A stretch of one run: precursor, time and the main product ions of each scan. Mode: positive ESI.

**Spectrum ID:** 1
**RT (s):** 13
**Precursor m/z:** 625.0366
287.9445 [1], 289.9427 [2],
331.9520 [3], 351.9593 [2],
353.9529 [1], 393.9691 [4],
395.9677 [1], 413.9752 [3],
415.9704 [2], 455.9842 [4],
475.9941 [4], 477.9882 [6],
540.0055 [16], 541.0054 [4],
558.0153 [6], 559.0185 [1],
622.0286 [100], 623.0334 [31]

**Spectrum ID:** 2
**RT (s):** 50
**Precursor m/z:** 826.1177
132.0775 [1], 146.0584 [3],
188.0691 [47], 189.0734 [7],
203.0491 [1], 205.0958 [13],
206.0964 [2], 227.0774 [1],
540.0092 [2], 622.0278 [100],
623.0319 [16], 624.0336 [2],
644.0150 [1]

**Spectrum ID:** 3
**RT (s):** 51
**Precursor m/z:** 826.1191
146.0595 [3], 188.0697 [48],
189.0737 [5], 205.0963 [10],
206.1019 [2], 540.0166 [2],
622.0283 [100], 623.0317 [15],
624.0369 [1], 644.0072 [1]

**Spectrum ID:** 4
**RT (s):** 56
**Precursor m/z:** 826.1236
146.0590 [5], 188.0694 [38],
189.0726 [6], 203.0503 [8],
205.0979 [9], 540.0047 [10],
622.0322 [100], 623.0305 [14],
624.0277 [4], 644.0125 [7]

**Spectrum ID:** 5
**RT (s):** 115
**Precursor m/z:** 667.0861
290.9280 [5], 540.0046 [10],
621.9367 [7], 622.0300 [100],
623.0417 [19]

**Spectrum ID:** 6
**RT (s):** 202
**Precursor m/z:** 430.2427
96.0877 [4], 98.9816 [4],
99.0403 [6], 102.0889 [3],
115.0347 [9], 120.0801 [4],
123.1185 [7], 149.0134 [4],
159.0646 [32], 166.1534 [3],
176.0929 [7], 216.1227 [100],
217.1272 [15], 242.1309 [6],
244.9622 [4], 349.1734 [4]

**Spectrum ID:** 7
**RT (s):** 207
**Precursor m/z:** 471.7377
86.0963 [11], 110.0714 [57],
132.0795 [9], 159.0903 [47],
165.0744 [9], 173.1281 [12],
195.0885 [14], 216.1030 [13],
225.1049 [11], 251.1304 [11],
279.1110 [9], 296.1509 [100],
297.1461 [15], 306.1189 [31],
324.1476 [88], 325.1529 [9],
435.1770 [22], 453.1968 [12]

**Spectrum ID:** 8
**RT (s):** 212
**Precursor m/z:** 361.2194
137.0143 [10], 181.0365 [16],
189.0509 [9], 196.0789 [6],
207.0545 [33], 225.0633 [7],
233.0708 [9], 251.0820 [41],
259.0812 [8], 277.0977 [16],
285.1280 [7], 293.1465 [9],
321.1223 [9], 337.1752 [9],
337.6755 [7], 344.1323 [7],
359.1908 [18], 361.2193 [100]

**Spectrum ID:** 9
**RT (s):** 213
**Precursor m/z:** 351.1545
136.0731 [20], 137.0831 [17],
148.0690 [21], 160.0752 [39],
162.0827 [32], 163.0872 [100],
164.0921 [64], 177.0994 [15],
187.0866 [41], 188.0715 [32],
189.0772 [15], 190.0848 [62],
191.0821 [73], 205.0957 [71],
206.1046 [33], 207.1085 [27],
216.0959 [16], 351.1569 [18]

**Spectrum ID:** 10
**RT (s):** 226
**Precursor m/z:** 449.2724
131.0938 [3], 147.1196 [3],
177.0103 [3], 198.0911 [4],
203.1388 [3], 221.1712 [3],
254.0622 [4], 255.1119 [3],
255.2113 [13], 256.1179 [3],
280.9908 [3], 308.9971 [3],
339.2223 [3], 395.2320 [3],
447.2488 [4], 447.2853 [4],
449.2713 [100]

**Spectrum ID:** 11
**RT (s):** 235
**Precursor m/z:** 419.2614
110.0689 [5], 160.0472 [4],
261.0326 [4], 275.1993 [4],
339.0707 [5], 419.2586 [100]

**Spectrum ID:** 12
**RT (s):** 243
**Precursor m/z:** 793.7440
101.0719 [16], 169.1339 [14],
183.1505 [58], 197.1281 [20],
203.0662 [18], 211.1426 [36],
213.0869 [100], 214.0858 [15],
230.1136 [15], 231.0617 [35],
284.1239 [72], 311.2124 [17],
339.2005 [68], 340.2099 [15],
443.1411 [33], 514.1821 [48],
763.9245 [26], 764.4280 [32]

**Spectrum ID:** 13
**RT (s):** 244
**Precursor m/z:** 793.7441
131.1206 [11], 183.1513 [30],
211.1447 [26], 213.0869 [100],
214.0880 [19], 228.1672 [13],
230.1098 [11], 231.0618 [14],
284.1238 [39], 285.1262 [13],
298.1828 [12], 328.1142 [12],
339.2026 [37], 340.1971 [16],
443.1393 [16], 494.2576 [11],
502.2866 [10], 514.1683 [14]

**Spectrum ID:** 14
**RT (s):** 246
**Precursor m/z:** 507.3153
227.1142 [5], 258.9153 [4],
269.1263 [10], 271.1033 [12],
287.1316 [5], 299.1426 [6],
304.0819 [5], 425.1360 [4],
505.2988 [8], 507.3093 [100]

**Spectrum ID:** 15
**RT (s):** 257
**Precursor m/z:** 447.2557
82.0518 [6], 97.0239 [5],
234.9874 [6], 277.0036 [5],
329.1949 [7], 387.2352 [31],
388.2393 [11], 389.2549 [6],
445.2845 [6], 447.2580 [100]

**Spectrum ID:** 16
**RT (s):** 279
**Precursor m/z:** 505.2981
345.1720 [5], 349.1921 [7],
445.2857 [16], 446.2766 [9],
505.2988 [100]

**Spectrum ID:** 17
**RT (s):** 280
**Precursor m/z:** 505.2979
133.1023 [5], 319.3721 [4],
387.2385 [5], 445.2730 [23],
446.2754 [9], 505.2966 [100]

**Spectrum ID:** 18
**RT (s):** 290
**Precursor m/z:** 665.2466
190.0820 [15], 205.0965 [36],
215.0822 [19], 229.1023 [14],
233.0914 [23], 256.1163 [15],
315.0974 [100], 315.1359 [79],
341.1110 [13], 425.1336 [22],
443.1411 [35], 467.2016 [22],
511.1966 [34], 512.1962 [20],
528.1968 [13], 529.2018 [19],
530.2032 [14], 622.0372 [32]

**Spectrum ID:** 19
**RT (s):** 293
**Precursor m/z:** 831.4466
159.0947 [10], 185.1637 [8],
187.1416 [40], 207.1136 [10],
215.1401 [25], 217.1306 [16],
229.1208 [8], 240.0958 [11],
245.1315 [14], 247.1407 [9],
254.1672 [12], 272.1685 [14],
277.1154 [9], 328.2255 [21],
343.2076 [100], 344.1935 [9],
358.2039 [8], 582.2745 [8]

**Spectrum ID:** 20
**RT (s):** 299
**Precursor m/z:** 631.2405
161.1306 [4], 180.1015 [9],
227.0816 [8], 241.0975 [7],
242.0853 [4], 255.1462 [4],
269.0857 [11], 299.1329 [11],
345.1402 [100], 346.1437 [16],
381.3113 [14], 382.3304 [4],
399.3249 [12], 400.3222 [4],
417.3230 [4], 452.2387 [6],
470.2490 [4], 572.1890 [4]

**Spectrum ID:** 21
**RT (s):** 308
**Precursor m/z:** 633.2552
187.0836 [8], 207.1158 [8],
255.1126 [27], 271.1444 [10],
283.1052 [12], 285.0902 [5],
295.1446 [6], 299.0991 [8],
299.1377 [100], 300.1419 [13],
301.1204 [35], 303.1234 [11],
315.1345 [12], 317.1075 [6],
318.1185 [6], 326.1255 [6],
411.1441 [8], 427.1477 [10]

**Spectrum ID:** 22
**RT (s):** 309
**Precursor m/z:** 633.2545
205.0942 [6], 241.0993 [14],
255.1129 [30], 256.1161 [6],
283.1073 [28], 284.1109 [7],
299.1004 [12], 299.1392 [100],
300.1409 [18], 301.1172 [52],
302.1213 [10], 303.1299 [7],
315.1317 [12], 316.1366 [5],
317.1111 [14], 425.1434 [5],
443.1445 [10], 633.2540 [23]

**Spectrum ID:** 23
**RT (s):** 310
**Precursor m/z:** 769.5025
110.0703 [23], 120.0791 [63],
129.1024 [28], 136.0752 [29],
144.0781 [15], 159.0916 [45],
162.0878 [13], 173.0880 [14],
182.0775 [13], 187.0691 [14],
201.0864 [13], 207.1105 [100],
208.1177 [25], 226.1143 [13],
235.1067 [38], 244.0929 [20],
258.1088 [17], 767.4751 [12]

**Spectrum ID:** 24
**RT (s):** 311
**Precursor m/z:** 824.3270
110.0684 [16], 120.0805 [51],
121.0829 [7], 129.1038 [10],
133.0621 [8], 136.0754 [16],
141.0653 [6], 159.0912 [25],
173.1291 [11], 187.0802 [6],
207.1119 [100], 208.1172 [11],
227.1022 [8], 235.1081 [26],
240.1343 [10], 310.1761 [10],
315.1266 [10], 364.1597 [6]

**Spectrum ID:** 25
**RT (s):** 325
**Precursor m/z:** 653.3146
115.0402 [10], 255.1088 [18],
299.1385 [79], 300.1426 [17],
301.1204 [12], 326.1187 [8],
327.1332 [23], 383.1566 [8],
413.1677 [26], 414.1946 [13],
425.1721 [13], 441.1658 [86],
442.1655 [28], 443.1762 [61],
444.1793 [17], 528.2335 [100],
529.2422 [36], 650.4047 [9]

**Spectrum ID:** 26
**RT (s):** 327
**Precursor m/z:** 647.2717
84.0759 [7], 129.1030 [9],
172.0760 [8], 185.0824 [7],
205.0955 [17], 239.1256 [8],
253.1304 [8], 255.0894 [7],
273.1285 [11], 285.1223 [14],
299.1374 [100], 300.1409 [19],
301.1101 [9], 317.1123 [7],
327.1398 [17], 441.1618 [10],
443.1669 [12], 647.2753 [19]

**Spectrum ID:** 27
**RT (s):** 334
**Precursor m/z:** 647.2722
190.0903 [7], 205.0985 [6],
207.1103 [7], 255.1129 [11],
273.1171 [6], 299.1373 [100],
300.1428 [22], 301.1138 [9],
301.1377 [6], 302.1189 [7],
313.1159 [6], 313.1497 [13],
315.1282 [6], 327.1349 [12],
413.1732 [6], 441.1629 [11],
443.1815 [14], 647.2679 [27]

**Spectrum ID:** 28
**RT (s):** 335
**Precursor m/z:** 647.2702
190.0858 [7], 205.0966 [6],
255.1133 [9], 271.1454 [3],
283.1075 [3], 285.1235 [4],
286.1315 [4], 299.1382 [100],
300.1425 [16], 301.1190 [9],
326.1236 [3], 327.1328 [10],
329.1492 [5], 331.1297 [3],
413.1680 [3], 441.1646 [11],
443.1801 [10], 647.2708 [19]

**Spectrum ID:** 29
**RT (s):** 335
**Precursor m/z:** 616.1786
241.0060 [1], 282.1023 [2],
299.1386 [4], 313.1548 [3],
395.2156 [2], 477.9952 [2],
492.2392 [4], 493.2519 [2],
494.2670 [1], 498.1438 [4],
555.1679 [5], 556.1642 [2],
557.0934 [3], 557.1618 [41],
558.1070 [2], 558.1632 [17],
614.1819 [9], 616.1753 [100]

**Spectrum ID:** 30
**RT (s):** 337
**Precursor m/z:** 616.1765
300.1433 [2], 313.1541 [1],
341.1891 [1], 447.5343 [1],
478.0115 [1], 479.2060 [2],
480.2147 [2], 492.2487 [1],
498.1496 [3], 499.1583 [3],
511.1497 [2], 556.1697 [1],
557.0762 [3], 557.1648 [57],
558.1640 [19], 559.1813 [5],
614.1903 [5], 616.1766 [100]

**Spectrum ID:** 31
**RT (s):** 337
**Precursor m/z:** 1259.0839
120.0823 [15], 136.0737 [9],
147.0737 [14], 169.0952 [13],
231.0977 [7], 248.1240 [39],
270.1473 [17], 288.1491 [6],
359.1694 [7], 398.1743 [6],
398.2043 [12], 416.2131 [100],
417.2188 [26], 440.2092 [14],
441.2111 [7], 511.2594 [6],
544.2758 [8], 815.4043 [6]

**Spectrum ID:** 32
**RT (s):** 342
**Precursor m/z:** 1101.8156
120.0797 [49], 129.1011 [14],
136.0751 [53], 147.0730 [17],
169.0975 [15], 201.1230 [12],
216.0985 [12], 230.1145 [19],
231.1035 [12], 234.1258 [16],
248.1216 [63], 270.1467 [12],
398.2044 [25], 416.2140 [100],
417.2157 [35], 440.2158 [37],
455.2257 [12], 702.3369 [13]

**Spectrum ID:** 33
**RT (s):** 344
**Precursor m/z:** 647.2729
120.0809 [12], 129.0993 [9],
190.0892 [12], 207.1119 [12],
240.1296 [12], 245.0902 [9],
255.1131 [21], 286.1322 [12],
299.1391 [100], 300.1432 [20],
301.1128 [13], 313.1530 [19],
327.1284 [13], 413.1689 [10],
437.1950 [12], 441.1667 [15],
443.1865 [9], 647.2785 [28]

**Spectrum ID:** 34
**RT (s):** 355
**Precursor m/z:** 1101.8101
120.0791 [39], 129.1029 [15],
130.0475 [13], 136.0736 [39],
137.0784 [9], 147.0761 [31],
201.1237 [15], 216.0994 [9],
230.1106 [15], 248.1239 [58],
249.1293 [9], 270.1440 [12],
283.1436 [9], 398.2010 [20],
416.2131 [100], 417.2193 [25],
440.2114 [24], 815.4399 [12]

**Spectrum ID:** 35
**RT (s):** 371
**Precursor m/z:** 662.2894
190.0863 [5], 205.0956 [7],
229.0968 [4], 255.1115 [11],
299.1039 [4], 299.1387 [6],
300.1480 [5], 313.1541 [100],
314.1587 [23], 315.1333 [8],
340.1443 [4], 341.1494 [9],
427.1846 [4], 455.1815 [14],
456.1862 [4], 457.1941 [9],
529.2440 [4], 662.2920 [10]

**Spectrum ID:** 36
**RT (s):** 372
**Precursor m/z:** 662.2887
190.0853 [7], 205.0974 [5],
229.0974 [4], 255.1119 [12],
271.1071 [4], 283.1086 [5],
299.1024 [4], 299.1362 [4],
300.1452 [5], 313.1536 [100],
314.1569 [24], 315.1351 [8],
329.1481 [4], 341.1483 [11],
427.1859 [5], 455.1796 [12],
457.1951 [10], 662.2897 [8]

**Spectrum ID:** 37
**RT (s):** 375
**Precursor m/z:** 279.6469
98.9840 [18], 104.1060 [27],
118.9179 [9], 124.9989 [56],
131.0021 [11], 136.9315 [9],
162.9473 [11], 172.9539 [12],
180.9553 [10], 181.0245 [21],
184.0740 [100], 189.0452 [10],
190.9631 [41], 198.9671 [17],
216.9788 [43], 228.9777 [10],
240.0978 [23], 257.1071 [9]

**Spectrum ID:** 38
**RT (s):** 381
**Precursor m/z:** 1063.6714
104.1063 [26], 105.1099 [2],
184.0725 [49], 185.0760 [3],
258.1102 [2], 483.2472 [6],
484.2517 [2], 502.3271 [5],
520.3385 [100], 521.3421 [27],
522.3447 [5], 526.3290 [5],
542.3210 [15], 543.3254 [5],
544.3387 [94], 545.3423 [27],
546.3443 [4], 1063.6721 [16]

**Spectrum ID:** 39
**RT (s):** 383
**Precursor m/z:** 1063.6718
104.1072 [90], 105.1127 [8],
136.0786 [13], 184.0711 [92],
288.1451 [6], 483.2486 [24],
484.2513 [8], 502.3384 [8],
507.2468 [7], 520.3387 [100],
521.3414 [35], 542.3223 [87],
543.3201 [23], 544.3412 [94],
545.3442 [55], 546.3350 [7],
566.3146 [13], 1063.6648 [8]

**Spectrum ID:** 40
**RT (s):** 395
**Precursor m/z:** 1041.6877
104.1061 [30], 184.0725 [57],
185.0736 [3], 459.2475 [7],
478.3284 [9], 496.2589 [3],
496.3390 [100], 497.3431 [24],
498.3386 [4], 518.3226 [12],
519.3233 [4], 528.3453 [6],
544.3439 [3], 546.3549 [91],
547.3597 [26], 548.3599 [4],
568.3335 [3], 1041.6908 [12]

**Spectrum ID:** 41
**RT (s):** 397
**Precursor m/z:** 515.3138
97.0283 [3], 104.1068 [68],
146.9822 [14], 164.9906 [4],
176.9870 [5], 180.9570 [5],
181.0197 [5], 184.0743 [6],
296.9499 [4], 313.2731 [35],
314.2762 [5], 334.9539 [4],
415.2276 [4], 419.2578 [4],
459.2466 [100], 460.2575 [5],
478.3355 [8], 479.3351 [5]

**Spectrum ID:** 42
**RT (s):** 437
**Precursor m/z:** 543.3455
104.1070 [39], 146.9803 [28],
184.0742 [16], 215.1282 [4],
216.9769 [10], 225.0399 [3],
267.2617 [3], 299.0039 [4],
299.0560 [20], 300.0599 [8],
301.0616 [5], 308.9491 [4],
341.3042 [26], 477.2191 [4],
487.2775 [100], 488.2835 [8],
506.3639 [9], 507.3646 [3]

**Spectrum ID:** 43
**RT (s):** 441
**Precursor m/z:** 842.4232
89.0602 [10], 101.0620 [11],
133.0823 [6], 143.1057 [7],
146.9834 [6], 147.0494 [9],
147.0983 [12], 177.1128 [7],
184.0728 [100], 223.0945 [6],
281.0496 [12], 282.0437 [5],
299.0618 [36], 300.0648 [19],
301.0645 [8], 323.1108 [5],
429.1055 [5], 461.2173 [5]

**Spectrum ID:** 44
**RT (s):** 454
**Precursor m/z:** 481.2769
167.0541 [4], 195.0612 [4],
207.0392 [6], 223.0647 [23],
224.0655 [5], 225.0451 [33],
226.0463 [6], 227.0428 [4],
281.0523 [6], 285.0063 [4],
287.0063 [5], 299.0618 [25],
300.0584 [5], 301.0583 [5],
403.3658 [5], 425.2196 [5],
479.2631 [7], 481.2774 [100]

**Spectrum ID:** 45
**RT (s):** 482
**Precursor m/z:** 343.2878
95.0838 [4], 124.9985 [33],
184.0744 [100], 185.0800 [5],
264.1335 [5], 264.2687 [63],
265.2688 [16]

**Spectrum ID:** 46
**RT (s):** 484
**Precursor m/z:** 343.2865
86.0830 [3], 98.9814 [4],
125.0006 [24], 166.0548 [4],
184.0445 [3], 184.0737 [100],
185.0751 [6], 186.0768 [4],
264.2685 [43], 265.2698 [9]

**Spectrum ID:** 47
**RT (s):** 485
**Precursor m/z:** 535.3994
135.1095 [5], 174.0664 [9],
184.0725 [100], 191.0050 [8],
191.0248 [5], 213.0310 [8],
219.1349 [7], 251.0646 [6],
282.2867 [10], 283.1849 [8],
339.2498 [100], 340.2468 [8],
535.4010 [15]

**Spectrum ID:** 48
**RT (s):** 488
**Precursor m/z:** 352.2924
82.0675 [2], 86.0961 [5],
95.0862 [2], 96.0831 [2],
104.1075 [2], 125.0002 [21],
184.0735 [100], 185.0768 [6],
256.2659 [1], 264.2689 [58],
265.2707 [9], 266.2726 [1]

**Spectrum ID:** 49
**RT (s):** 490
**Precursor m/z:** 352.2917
82.0661 [2], 86.0973 [4],
93.0701 [1], 95.0831 [2],
96.0851 [1], 98.9760 [1],
104.1056 [3], 109.1007 [1],
121.1025 [2], 124.9994 [23],
184.0733 [100], 185.0780 [6],
236.2390 [2], 256.2669 [3],
264.2683 [60], 265.2730 [9]

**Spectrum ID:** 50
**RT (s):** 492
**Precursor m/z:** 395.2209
116.9734 [30], 130.9998 [20],
145.0167 [17], 148.9613 [15],
149.0130 [12], 156.9798 [15],
170.9938 [36], 173.0130 [42],
174.9911 [100], 176.9841 [23],
177.0063 [17], 184.0714 [23],
185.0105 [18], 187.0360 [13],
189.0061 [55], 191.0032 [20],
199.0321 [22], 203.0211 [30]

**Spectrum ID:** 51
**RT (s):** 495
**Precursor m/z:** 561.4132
86.0997 [3], 104.1064 [6],
179.1042 [3], 184.0462 [3],
184.0717 [5], 225.0391 [3],
263.1811 [3], 339.2527 [7],
383.1794 [3], 559.1334 [4],
559.4064 [6], 559.5148 [4],
561.4143 [100]

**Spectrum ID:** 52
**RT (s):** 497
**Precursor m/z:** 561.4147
141.0547 [5], 149.0612 [4],
169.0485 [15], 184.0757 [12],
185.0677 [5], 195.0669 [6],
197.0823 [12], 213.0741 [7],
223.0700 [4], 241.0688 [15],
251.1314 [5], 281.1738 [9],
283.1717 [4], 283.1897 [9],
339.2495 [15], 341.3127 [5],
559.4197 [6], 561.4139 [100]

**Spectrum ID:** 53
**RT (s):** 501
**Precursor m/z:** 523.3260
104.1028 [4], 105.1114 [2],
123.1174 [2], 175.1444 [3],
184.0736 [46], 185.0752 [2],
250.0717 [3], 260.2341 [3],
264.2666 [4], 379.2537 [3],
409.1913 [3], 465.2473 [19],
466.2508 [6], 467.2581 [4],
521.2133 [3], 521.3094 [100],
521.3864 [2], 523.3243 [75]

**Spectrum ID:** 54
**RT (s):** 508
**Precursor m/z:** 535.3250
104.1072 [1], 151.1563 [2],
184.0765 [12], 186.9478 [2],
247.1676 [2], 255.1012 [3],
277.2241 [4], 282.2852 [2],
283.2916 [2], 303.2355 [2],
307.1243 [2], 363.1801 [2],
400.4106 [2], 405.1832 [3],
423.2001 [2], 479.2567 [13],
480.2697 [2], 535.3247 [100]

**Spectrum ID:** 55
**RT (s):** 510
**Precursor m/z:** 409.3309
86.0960 [5], 105.0692 [5],
124.9975 [13], 135.0800 [4],
149.0942 [5], 151.0723 [7],
163.0786 [8], 165.0878 [6],
177.0922 [11], 179.1030 [5],
184.0742 [100], 185.0793 [7],
189.0072 [7], 191.1073 [5],
262.2546 [6], 263.2509 [5],
264.2660 [33], 265.2698 [8]

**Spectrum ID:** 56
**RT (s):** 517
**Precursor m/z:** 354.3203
82.0650 [3], 98.9800 [3],
125.0003 [25], 184.0739 [100],
185.0791 [10], 236.2327 [3],
262.2514 [4], 263.2597 [6],
264.2677 [44], 265.2719 [13],
266.2644 [5]

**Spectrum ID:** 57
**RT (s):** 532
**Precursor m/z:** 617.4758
138.0548 [13], 168.0677 [5],
184.0715 [5], 186.0726 [4],
204.0786 [3], 252.2692 [7],
262.2555 [3], 264.2728 [18],
265.2731 [7], 331.9702 [3],
337.2354 [8], 338.2301 [5],
339.2517 [26], 539.9780 [4],
540.0159 [5], 558.0216 [4],
615.4628 [11], 617.4784 [100]

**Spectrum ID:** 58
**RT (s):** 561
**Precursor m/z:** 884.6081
147.0460 [6], 184.0742 [10],
185.0578 [2], 192.0848 [2],
266.9924 [4], 268.0034 [5],
269.0108 [2], 283.0201 [5],
283.9967 [14], 305.9815 [2],
322.0226 [2], 341.3120 [3],
426.2716 [2], 613.3431 [2],
626.5188 [2], 627.5438 [2],
881.4014 [2], 884.6102 [100]

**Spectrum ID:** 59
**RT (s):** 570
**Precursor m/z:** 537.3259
147.1142 [5], 253.0425 [73],
254.0465 [12], 256.2600 [7],
271.0475 [9], 282.2790 [20],
283.2831 [14], 299.3012 [9],
309.0517 [5], 309.1048 [100],
310.1065 [14], 327.1179 [5],
365.1670 [92], 366.1713 [16],
383.1752 [5], 421.2292 [15],
477.3004 [4], 499.2733 [14]

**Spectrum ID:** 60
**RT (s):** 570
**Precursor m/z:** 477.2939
91.0549 [4], 140.9794 [4],
147.1104 [7], 161.1341 [4],
177.0133 [6], 253.0416 [100],
254.0484 [14], 271.0477 [6],
307.1092 [4], 309.1028 [41],
310.1019 [9], 311.1148 [4],
327.1131 [3], 365.1719 [14],
366.1712 [6]

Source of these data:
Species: Homo sapiens
MS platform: maXis
Material: plasma
Dataset: S aureus infection biomarkers
